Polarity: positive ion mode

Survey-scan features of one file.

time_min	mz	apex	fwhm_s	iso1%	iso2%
5.43	638.246	4.3e1	3	-	-
5.43	687.127	3.9e1	5	-	-
5.45	111.986	4.1e1	14	-	-
5.47	130.012	6.7e1	41	-	-
5.51	610.217	5.0e1	4	39	-
5.62	182.980	5.2e1	5	-	-
5.70	202.131	1.4e2	4	-	-
5.70	575.177	1.1e2	8	-	-
5.70	186.962	9.6e1	29	16	-
5.72	777.331	4.3e1	4	-	-
5.73	617.146	7.5e1	4	-	-
5.73	665.277	4.2e1	5	-	-
5.73	576.177	4.0e1	9	-	-
5.73	631.140	3.9e1	4	-	-
5.74	207.070	1.8e2	5	17	-
5.74	351.111	1.4e2	4	-	-
5.74	646.100	9.6e1	5	-	-
5.74	624.229	5.9e1	3	-	-
5.74	687.130	3.9e1	4	-	-
5.76	615.168	5.5e1	6	-	-
5.76	603.275	4.3e1	4	43	-
5.76	441.052	4.3e1	4	-	-
5.77	809.319	5.2e1	5	-	-
5.78	309.233	4.1e1	7	-	-
5.80	154.995	5.0e1	7	-	-
5.89	202.131	1.3e2	6	-	-
5.89	414.164	1.1e2	7	-	-
5.89	536.042	4.3e1	5	-	-
5.90	252.114	1.2e2	6	19	11
5.90	422.127	1.0e2	6	-	-
5.90	875.276	7.9e1	4	-	-
5.90	434.080	7.2e1	5	-	-
5.90	400.166	5.3e1	5	-	-
5.91	138.132	1.4e2	5	14	-
5.91	647.264	5.4e1	4	-	-
5.91	112.020	4.5e1	39	-	-
5.92	399.176	7.9e1	3	-	-
5.93	548.045	4.9e1	6	-	-
5.94	474.166	5.4e1	5	-	-
5.95	635.266	4.5e1	4	-	-
6.02	325.113	6.0e1	5	-	-
6.03	112.020	4.6e1	29	-	-
6.12	543.204	6.8e1	5	-	-
6.15	111.987	4.9e1	10	-	-
6.16	154.993	5.9e1	26	-	-
6.19	575.174	1.3e2	13	43	-
6.22	102.017	5.9e1	47	-	-
6.24	141.964	8.9e1	81	10	11
6.28	576.186	3.8e1	7	-	-
6.31	677.286	6.7e1	7	42	-
6.33	543.206	1.7e2	9	32	-
6.34	525.198	8.4e1	6	37	-
6.34	191.147	3.9e1	6	-	-
6.35	596.125	4.2e1	5	-	-
6.48	102.018	5.0e1	19	-	-
6.51	186.963	1.1e2	64	-	-
6.52	154.995	5.8e1	13	-	-
6.55	111.989	4.2e1	11	-	-
6.67	647.271	5.3e1	5	-	-
6.87	111.987	5.0e1	54	-	-
6.89	141.964	9.5e1	27	-	-
6.93	102.017	5.1e1	20	-	-
6.96	154.992	6.1e1	5	-	-
7.01	186.964	9.5e1	6	-	-
7.07	186.961	1.1e2	13	-	-
7.07	141.964	8.8e1	10	-	-
7.13	163.043	4.1e1	8	-	-
7.14	130.971	1.3e2	312	-	-
7.15	158.008	1.4e2	242	-	-
7.20	102.016	4.0e1	10	-	-
7.22	130.012	8.7e1	279	6	-
7.30	141.964	9.2e1	68	-	-
7.31	226.185	5.4e1	6	-	-
7.39	102.016	4.8e1	9	-	-
7.42	159.971	3.9e1	14	-	-
7.42	154.995	6.0e1	4	-	-
7.47	171.999	4.3e1	7	-	-
7.48	102.018	4.1e1	8	-	-
7.60	154.993	5.7e1	8	-	-
7.62	182.986	5.4e1	5	-	-
7.69	102.016	4.8e1	13	-	-
7.73	154.994	6.0e1	10	-	-
7.73	169.982	4.1e1	20	-	-
7.74	182.978	4.8e1	3	-	-
7.81	111.987	5.0e1	17	-	-
7.88	159.973	4.1e1	20	-	-
7.90	102.019	5.6e1	5	-	-
7.90	111.988	4.6e1	8	-	-
7.97	518.109	6.0e1	6	-	-
7.98	186.963	1.2e2	52	-	-
8.00	482.223	7.4e1	8	-	-
8.02	184.994	3.8e1	3	-	-
8.18	154.996	5.3e1	8	-	-
8.19	186.963	1.3e2	99	-	-
8.19	228.200	9.0e1	19	-	-
8.20	228.203	8.0e1	8	-	-
8.20	171.997	4.3e1	19	-	-
8.33	169.984	4.2e1	29	-	-
8.40	102.017	4.3e1	8	-	-
8.44	141.964	8.6e1	26	-	-
8.47	387.187	4.8e1	4	-	-
8.52	128.956	9.4e1	276	-	-
8.62	182.976	5.0e1	7	-	-
8.63	102.018	4.8e1	11	-	-
8.81	182.980	4.5e1	5	-	-
8.83	154.996	5.8e1	11	-	-
8.83	111.985	4.6e1	5	-	-
8.84	141.964	7.6e1	14	-	-
8.92	102.016	4.2e1	10	-	-
8.94	425.142	8.6e1	7	-	-
8.94	455.212	4.7e1	2	-	-
8.95	474.250	1.9e2	10	40	11
8.95	432.239	1.2e2	16	39	-
8.95	486.097	1.1e2	7	-	-
8.95	409.164	9.2e1	5	-	-
8.95	281.105	7.3e1	5	-	-
8.95	369.172	6.6e1	11	-	-
8.95	366.048	3.8e1	6	-	-
8.96	121.068	1.6e2	8	9	-
8.96	466.224	1.4e2	8	39	-
8.96	425.136	8.2e1	8	30	-
8.96	488.263	6.1e1	6	-	-
9.01	389.188	8.4e1	3	-	-
9.03	158.008	1.2e2	214	-	-
9.05	409.164	6.4e1	17	-	-
9.05	486.101	6.3e1	6	-	-
9.05	154.993	5.9e1	11	-	-
9.11	281.107	4.2e1	14	-	-
9.15	474.246	8.6e1	4	-	-
9.16	267.130	7.1e1	4	-	-
9.22	425.141	4.4e1	14	-	-
9.23	267.126	5.8e1	4	-	-
9.25	102.017	3.9e1	16	-	-
9.29	184.991	4.1e1	6	-	-
9.29	267.129	5.0e1	7	-	-
9.31	466.222	5.0e1	4	-	-
9.34	242.290	1.0e2	14	-	-
9.34	404.211	8.1e1	5	-	-
9.35	466.228	4.6e1	6	-	-
9.36	267.124	5.2e1	6	-	-
9.38	154.995	5.4e1	20	-	-
9.41	182.982	5.8e1	7	-	-
9.43	139.992	4.5e1	49	-	-
9.55	288.298	4.3e1	4	-	-
9.61	242.288	6.8e1	8	25	-
9.61	102.017	4.3e1	11	-	-
9.66	184.987	3.9e1	4	-	-
9.67	128.956	8.2e1	60	-	-
9.67	182.987	4.0e1	6	-	-
9.73	186.963	1.1e2	38	-	-
9.76	154.993	6.2e1	29	18	-
9.78	149.959	4.5e1	27	-	-
9.78	141.965	8.7e1	66	-	-
9.78	242.289	6.8e1	8	-	-
9.78	182.980	4.4e1	5	-	-
9.85	182.977	5.3e1	5	-	-
9.89	184.990	4.6e1	4	-	-
9.98	159.971	3.9e1	51	-	-
10.05	182.982	6.5e1	7	-	-
10.07	182.979	4.7e1	4	-	-
10.08	346.298	7.1e1	21	-	-
10.13	154.995	5.4e1	7	-	-
10.21	154.992	6.1e1	2	-	-
10.25	184.989	4.1e1	11	-	-
10.28	154.996	4.9e1	6	-	-
10.33	346.302	4.4e1	4	-	-
10.33	186.963	1.1e2	5	-	-
10.34	130.013	7.3e1	63	-	-
10.37	354.290	5.6e1	11	-	-
10.38	154.991	4.7e1	5	-	-
10.43	346.302	4.5e1	3	-	-
10.51	184.988	4.5e1	17	-	-
10.51	354.287	4.3e1	8	27	-
10.54	182.980	5.4e1	4	-	-
10.57	128.956	6.4e1	52	-	-
10.57	111.988	3.9e1	36	-	-
10.58	141.964	8.5e1	91	-	-
10.58	182.977	5.7e1	4	-	-
10.58	154.990	5.4e1	7	-	-
10.63	128.954	6.3e1	4	-	-
10.63	154.996	5.1e1	9	-	-
10.65	184.991	4.9e1	5	-	-
10.71	186.964	1.0e2	60	-	-
10.78	354.288	4.8e1	10	-	-
10.78	154.991	4.3e1	3	-	-
10.80	184.989	4.6e1	15	-	-
10.93	184.993	4.5e1	4	-	-
10.94	115.969	3.9e1	54	-	-
11.04	184.991	4.9e1	5	-	-
11.07	154.994	5.6e1	7	-	-
11.16	184.990	5.2e1	10	-	-
11.22	154.996	4.6e1	24	-	-
11.28	154.992	4.8e1	5	-	-
11.30	130.010	6.1e1	3	-	-
11.39	130.013	6.0e1	74	-	-
11.39	184.991	5.3e1	7	-	-
11.45	128.958	4.4e1	4	-	-
11.47	186.968	8.4e1	6	-	-
11.48	154.992	5.1e1	5	-	-
11.51	182.985	4.9e1	3	-	-
11.53	154.997	4.1e1	4	-	-
11.54	128.957	4.8e1	23	-	-
11.54	154.993	4.4e1	4	-	-
11.65	186.965	8.5e1	17	-	-
11.74	141.965	8.2e1	11	-	-
11.75	154.992	4.6e1	8	-	-
11.75	182.978	5.3e1	4	-	-
11.77	498.398	4.2e1	6	-	-
11.78	141.963	6.0e1	8	-	-
11.86	401.291	4.9e1	17	-	-
11.87	366.327	4.9e1	7	-	-
11.87	542.421	4.1e1	5	-	-
11.90	572.441	7.1e1	12	-	-
11.91	542.430	5.1e1	4	-	-
11.95	335.281	7.0e1	13	-	-
11.96	186.972	7.9e1	6	-	-
11.96	498.400	6.4e1	6	-	-
11.96	379.310	5.5e1	10	-	-
11.96	485.390	4.9e1	12	-	-
11.97	128.956	4.2e1	12	-	-
12.01	366.322	6.6e1	3	-	-
12.02	379.306	6.2e1	6	-	-
12.02	423.333	4.2e1	4	-	-
12.03	335.285	7.5e1	5	-	-
12.04	184.992	7.0e1	26	-	-
12.06	141.965	7.4e1	33	-	-
12.06	542.428	5.2e1	19	-	-
12.06	130.970	4.4e1	18	-	-
12.06	154.995	4.3e1	3	-	-
12.07	186.965	5.7e1	4	-	-
12.07	143.967	4.1e1	19	-	-
12.08	528.412	1.4e2	31	-	-
12.08	379.309	5.9e1	10	-	-
12.08	573.443	4.0e1	8	-	-
12.11	440.361	1.3e2	19	-	-
12.13	454.377	8.4e1	33	-	-
12.13	184.991	8.0e1	12	-	-
12.15	572.438	1.1e2	26	-	-
12.16	616.463	6.6e1	27	-	-
12.17	498.403	7.5e1	19	-	-
12.17	366.326	6.0e1	9	-	-
12.19	423.335	4.7e1	10	-	-
12.19	529.421	4.7e1	7	-	-
12.20	529.413	4.8e1	5	-	-
12.21	143.964	3.9e1	5	-	-
12.23	484.387	1.9e2	31	33	9
12.23	401.292	5.5e1	11	-	-
12.24	440.362	1.5e2	11	28	-
12.24	396.338	8.7e1	28	29	-
12.24	335.286	7.3e1	15	-	-
12.24	380.335	4.9e1	12	-	-
12.25	379.313	6.2e1	13	-	-
12.28	366.327	7.5e1	4	-	-
12.32	366.330	6.1e1	4	-	-
12.35	184.993	6.6e1	4	-	-
12.41	186.963	6.3e1	6	-	-
12.41	335.281	5.3e1	5	-	-
12.43	556.438	4.5e1	10	-	-
12.43	149.958	4.0e1	21	-	-
12.45	141.964	5.7e1	16	-	-
12.45	410.348	5.5e1	5	-	-
12.45	572.444	4.1e1	9	-	-
12.46	154.986	4.8e1	4	-	-
12.49	396.337	4.3e1	7	-	-
12.51	149.028	1.3e2	27	-	-
12.52	223.997	4.6e1	6	-	-
12.53	454.379	5.1e1	19	-	-
12.53	410.354	5.1e1	19	-	-
12.53	366.331	5.0e1	5	-	-
12.55	512.416	4.2e1	18	-	-
12.57	182.973	5.8e1	5	-	-
12.57	600.464	3.9e1	6	-	-
12.60	130.014	4.4e1	42	-	-
12.60	468.388	4.2e1	10	38	-
12.62	512.423	5.2e1	4	-	-
12.63	335.289	4.3e1	3	-	-
12.63	223.994	3.9e1	12	-	-
12.65	556.441	5.6e1	29	-	-
12.65	572.434	4.2e1	5	-	-
12.66	182.974	7.5e1	5	-	-
12.66	396.345	3.9e1	7	-	-
12.67	279.166	5.5e1	13	-	-
12.67	572.439	3.9e1	7	-	-
12.68	512.413	6.4e1	8	-	-
12.69	154.984	5.4e1	4	-	-
12.70	396.340	3.9e1	5	-	-
12.71	600.458	4.5e1	6	-	-
12.71	115.969	3.9e1	42	-	-
12.72	556.447	5.0e1	7	-	-
12.73	184.991	8.6e1	24	-	-
12.73	186.972	7.7e1	15	-	-
12.73	205.088	4.0e1	5	-	-
12.74	600.470	4.2e1	12	-	-
12.74	205.092	3.9e1	9	-	-
12.76	143.966	4.9e1	37	-	-
12.76	410.362	4.7e1	4	-	-
12.77	112.522	3.9e1	44	-	-
12.80	468.389	6.6e1	11	-	-
12.82	184.993	8.0e1	4	-	-
12.84	366.334	4.4e1	10	-	-
12.85	572.439	3.9e1	6	-	-
12.86	424.367	4.7e1	17	-	-
12.91	141.962	6.4e1	12	-	-
12.91	154.982	5.4e1	8	-	-
12.92	454.388	3.9e1	3	-	-
12.94	182.972	8.9e1	3	20	-
12.94	141.000	4.6e1	26	-	-
12.94	572.436	4.3e1	3	-	-
12.96	484.384	6.2e1	10	-	-
12.96	424.360	4.5e1	6	-	-
13.00	141.963	5.8e1	23	-	-
13.01	223.995	5.5e1	23	-	-
13.01	556.432	4.7e1	7	-	-
13.02	366.323	4.1e1	4	-	-
13.03	143.965	5.2e1	18	-	-
13.05	223.996	6.1e1	10	-	-
13.05	396.343	5.0e1	8	-	-
13.07	614.474	4.5e1	6	-	-
13.07	512.408	6.1e1	19	-	-
13.07	410.358	6.0e1	24	-	-
13.08	440.362	5.9e1	14	-	-
13.11	454.383	5.2e1	6	-	-
13.11	570.458	4.7e1	9	-	-
13.12	154.975	4.5e1	4	-	-
13.12	556.437	4.6e1	9	-	-
13.13	158.008	6.5e1	30	-	-
13.13	424.370	4.6e1	10	-	-
13.14	143.966	5.6e1	8	-	-
13.19	528.420	6.4e1	5	-	-
13.20	468.386	4.3e1	6	-	-
13.21	484.389	6.3e1	17	37	-
13.21	101.074	5.4e1	97	-	-
13.21	141.990	4.6e1	11	-	-
13.22	141.967	6.0e1	4	-	-
13.23	154.973	6.2e1	13	-	-
13.23	440.356	5.9e1	6	-	-
13.24	396.344	5.1e1	6	-	-
13.25	484.382	5.8e1	3	-	-
13.25	141.000	4.7e1	16	-	-
13.26	158.968	7.3e1	26	-	-
13.29	143.965	5.7e1	5	-	-
13.29	468.393	5.3e1	6	-	-
13.29	424.369	4.8e1	4	-	-
13.29	165.992	4.4e1	46	-	-
13.32	186.983	6.9e1	10	-	-
13.32	141.987	5.5e1	4	-	-
13.32	440.370	5.4e1	6	-	-
13.35	512.419	5.1e1	3	-	-
13.37	141.961	4.8e1	6	-	-
13.37	115.969	4.7e1	26	-	-
13.37	149.958	4.2e1	16	-	-
13.37	422.374	3.9e1	8	-	-
13.38	482.417	5.8e1	3	-	-
13.38	408.367	3.8e1	9	-	-
13.39	484.384	6.7e1	4	-	-
13.39	556.445	4.1e1	8	-	-
13.43	454.389	5.4e1	4	-	-
13.44	410.365	6.8e1	15	-	-
13.45	424.385	5.1e1	3	-	-
13.45	396.350	5.6e1	13	-	-
13.47	482.403	4.8e1	5	-	-
13.49	614.490	4.9e1	9	-	-
13.50	154.971	4.3e1	4	-	-
13.50	528.417	6.8e1	22	-	-
13.50	165.993	4.3e1	5	-	-
13.51	186.986	7.1e1	9	-	-
13.51	424.377	6.8e1	3	-	-
13.52	143.967	6.9e1	11	-	-
13.56	440.362	7.0e1	13	-	-
13.56	484.391	6.8e1	13	-	-
13.59	658.505	5.6e1	8	-	-
13.59	141.991	4.9e1	4	-	-
13.60	498.404	4.5e1	14	-	-
13.61	639.279	5.9e1	17	-	-
13.61	424.388	5.8e1	6	-	-
13.61	141.963	5.4e1	20	-	-
13.61	422.380	4.5e1	7	-	-
13.63	396.349	6.4e1	7	-	-
13.63	422.374	5.5e1	4	-	-
13.64	484.382	6.5e1	4	-	-
13.65	158.969	6.0e1	18	-	-
13.65	366.326	4.1e1	17	-	-
13.66	165.990	4.4e1	25	-	-
13.67	154.978	6.4e1	8	-	-
13.67	410.365	7.7e1	19	39	-
13.68	186.982	7.0e1	12	-	-
13.68	482.409	6.5e1	8	-	-
13.69	556.446	4.9e1	6	-	-
13.70	158.008	4.2e1	7	-	-
13.71	149.958	4.4e1	17	-	-
13.72	448.390	4.2e1	4	-	-
13.72	115.969	4.8e1	67	-	-
13.73	424.381	8.2e1	8	-	-
13.73	143.965	7.8e1	15	-	-
13.74	454.374	5.8e1	12	-	-
13.74	468.386	5.7e1	3	-	-
13.74	528.411	5.3e1	3	-	-
13.74	408.365	4.7e1	13	-	-
13.74	452.415	4.7e1	9	-	-
13.75	746.562	8.9e1	16	-	-
